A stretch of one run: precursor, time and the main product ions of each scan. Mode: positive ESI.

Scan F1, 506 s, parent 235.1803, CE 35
{"ions": [[86.062, 100], [87.061, 6]]}

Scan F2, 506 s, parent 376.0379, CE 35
{"ions": [[307.950, 100], [308.981, 8]]}

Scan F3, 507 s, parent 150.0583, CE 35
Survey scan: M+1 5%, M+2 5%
{"ions": [[103.936, 38], [132.973, 100], [134.035, 4]]}

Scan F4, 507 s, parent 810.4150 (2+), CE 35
{"ions": [[666.065, 22], [679.816, 45], [680.484, 51], [722.656, 22], [728.210, 8], [736.350, 100], [737.041, 73], [787.851, 16], [788.606, 13], [793.117, 13], [793.974, 6], [1065.409, 13], [1066.487, 8], [1164.453, 29], [1165.459, 19], [1166.500, 6], [1221.496, 14], [1222.480, 11]]}

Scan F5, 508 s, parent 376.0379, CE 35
{"ions": [[307.956, 100], [308.980, 5]]}

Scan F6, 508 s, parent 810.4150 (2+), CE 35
{"ions": [[666.126, 24], [679.812, 50], [680.509, 54], [722.704, 29], [727.633, 7], [736.310, 100], [737.017, 98], [788.130, 25], [792.764, 5], [793.630, 10], [994.492, 6], [1065.459, 12], [1066.444, 9], [1164.443, 34], [1165.510, 20], [1166.490, 6], [1221.469, 13], [1222.556, 11]]}

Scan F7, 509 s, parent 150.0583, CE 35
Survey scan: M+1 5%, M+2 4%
{"ions": [[104.036, 39], [133.010, 100]]}

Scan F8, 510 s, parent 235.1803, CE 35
{"ions": [[86.062, 100], [87.062, 6]]}

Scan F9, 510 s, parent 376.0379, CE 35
{"ions": [[307.925, 100], [308.974, 4]]}

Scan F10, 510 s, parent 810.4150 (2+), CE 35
{"ions": [[666.037, 14], [680.002, 48], [681.065, 7], [722.577, 13], [728.031, 5], [736.545, 100], [737.397, 12], [787.844, 13], [788.643, 5], [793.245, 9], [994.353, 4], [1065.456, 7], [1066.398, 4], [1164.479, 17], [1165.490, 11], [1166.527, 3], [1221.499, 9], [1222.499, 4]]}

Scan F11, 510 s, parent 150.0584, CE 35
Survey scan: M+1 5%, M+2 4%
{"ions": [[104.004, 39], [132.998, 100]]}

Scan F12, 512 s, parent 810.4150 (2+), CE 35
{"ions": [[665.834, 6], [666.492, 9], [679.804, 32], [680.500, 29], [722.368, 9], [723.130, 7], [727.785, 6], [736.536, 100], [737.453, 11], [787.782, 8], [788.537, 10], [793.528, 9], [1065.375, 8], [1066.422, 5], [1164.512, 16], [1165.436, 12], [1221.585, 9], [1222.636, 6]]}

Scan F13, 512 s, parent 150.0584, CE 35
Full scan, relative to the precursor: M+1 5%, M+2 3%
{"ions": [[103.999, 38], [133.021, 100]]}

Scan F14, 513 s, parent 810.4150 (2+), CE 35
{"ions": [[666.258, 26], [680.024, 83], [680.941, 12], [722.571, 22], [727.559, 7], [728.544, 5], [736.303, 100], [736.993, 89], [787.832, 16], [788.559, 12], [793.541, 11], [994.377, 6], [1065.447, 14], [1066.448, 7], [1164.466, 36], [1165.529, 17], [1221.419, 14], [1222.441, 10]]}

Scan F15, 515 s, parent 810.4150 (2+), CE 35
{"ions": [[666.109, 23], [679.787, 48], [680.453, 55], [722.627, 23], [728.210, 10], [736.348, 100], [737.023, 91], [787.840, 20], [788.574, 12], [793.105, 11], [794.122, 5], [994.388, 8], [1065.410, 13], [1066.464, 8], [1164.475, 37], [1165.468, 19], [1221.465, 16], [1222.538, 12]]}

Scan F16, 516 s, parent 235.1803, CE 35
{"ions": [[86.055, 100], [87.090, 5]]}

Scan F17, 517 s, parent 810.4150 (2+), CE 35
{"ions": [[666.037, 24], [679.800, 51], [680.491, 48], [722.422, 17], [723.162, 10], [728.055, 9], [736.332, 100], [737.003, 96], [788.050, 28], [789.073, 7], [793.479, 9], [994.387, 7], [1065.432, 15], [1164.439, 38], [1165.514, 21], [1166.469, 7], [1221.531, 14], [1222.543, 10]]}

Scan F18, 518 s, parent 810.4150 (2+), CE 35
{"ions": [[666.084, 22], [679.784, 53], [680.482, 48], [722.683, 28], [728.192, 8], [736.290, 91], [736.990, 100], [788.046, 31], [788.997, 6], [793.148, 18], [994.454, 8], [1065.461, 14], [1066.474, 7], [1164.472, 36], [1165.482, 20], [1166.583, 6], [1221.482, 14], [1222.593, 9]]}

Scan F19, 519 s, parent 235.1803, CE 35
{"ions": [[86.063, 100], [87.140, 6]]}

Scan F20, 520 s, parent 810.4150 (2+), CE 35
{"ions": [[666.090, 15], [680.033, 54], [680.991, 8], [722.665, 14], [727.717, 5], [736.534, 100], [737.428, 13], [788.057, 15], [792.814, 3], [793.529, 7], [994.353, 4], [1065.388, 8], [1066.420, 4], [1164.480, 20], [1165.530, 11], [1166.565, 3], [1221.479, 8], [1222.486, 6]]}

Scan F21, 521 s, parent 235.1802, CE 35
{"ions": [[86.068, 100], [87.036, 5]]}

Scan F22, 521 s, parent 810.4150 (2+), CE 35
{"ions": [[665.873, 16], [666.595, 13], [680.095, 81], [680.961, 14], [722.405, 12], [723.059, 11], [736.376, 100], [737.028, 84], [787.844, 14], [788.605, 14], [793.540, 10], [994.326, 9], [1065.409, 14], [1066.446, 8], [1164.462, 34], [1165.482, 21], [1221.531, 12], [1222.484, 10]]}

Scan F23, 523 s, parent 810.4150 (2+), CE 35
{"ions": [[308.214, 3], [666.112, 15], [679.786, 31], [680.549, 32], [722.611, 13], [727.754, 5], [736.542, 100], [737.391, 16], [787.812, 9], [788.533, 12], [793.504, 7], [994.338, 5], [1065.490, 9], [1066.409, 4], [1164.452, 21], [1165.536, 13], [1221.471, 8], [1222.510, 5]]}

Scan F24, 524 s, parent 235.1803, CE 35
{"ions": [[86.065, 100], [87.110, 5]]}

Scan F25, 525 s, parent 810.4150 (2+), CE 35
{"ions": [[308.277, 6], [665.849, 14], [666.542, 16], [679.839, 56], [680.547, 50], [722.609, 24], [727.671, 8], [736.293, 97], [737.019, 100], [788.086, 32], [793.061, 11], [994.464, 8], [1065.433, 17], [1066.439, 9], [1164.517, 34], [1165.469, 19], [1221.454, 16], [1222.504, 9]]}

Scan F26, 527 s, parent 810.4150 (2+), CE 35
{"ions": [[666.108, 25], [679.861, 62], [680.571, 44], [722.588, 26], [727.725, 7], [736.288, 97], [737.017, 100], [787.836, 18], [788.637, 18], [793.145, 12], [994.342, 7], [1065.436, 15], [1066.502, 8], [1164.462, 33], [1165.515, 24], [1166.520, 6], [1221.448, 15], [1222.442, 12]]}

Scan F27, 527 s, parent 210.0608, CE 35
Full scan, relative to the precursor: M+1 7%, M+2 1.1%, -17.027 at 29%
{"ions": [[174.907, 8], [192.866, 100]]}

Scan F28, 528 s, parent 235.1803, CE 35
{"ions": [[86.062, 100], [87.069, 5]]}

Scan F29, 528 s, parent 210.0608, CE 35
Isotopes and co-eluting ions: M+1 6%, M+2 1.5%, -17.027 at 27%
{"ions": [[174.950, 10], [192.888, 100]]}

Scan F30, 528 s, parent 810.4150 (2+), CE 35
{"ions": [[665.812, 7], [666.448, 7], [679.776, 31], [680.549, 31], [722.374, 7], [723.040, 9], [727.674, 5], [736.533, 100], [737.448, 16], [787.783, 10], [788.503, 10], [994.349, 4], [1065.385, 7], [1066.414, 5], [1164.543, 21], [1165.553, 12], [1221.529, 10], [1222.605, 5]]}

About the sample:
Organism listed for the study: Cucurbita maxima
MS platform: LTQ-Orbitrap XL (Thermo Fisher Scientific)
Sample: organism: Cucurbita maxima; treatment: raw; isolate: KDRI2022_SE67_CM0001; tissue: fruit
Dataset: LC-MS analysis of boiled squash
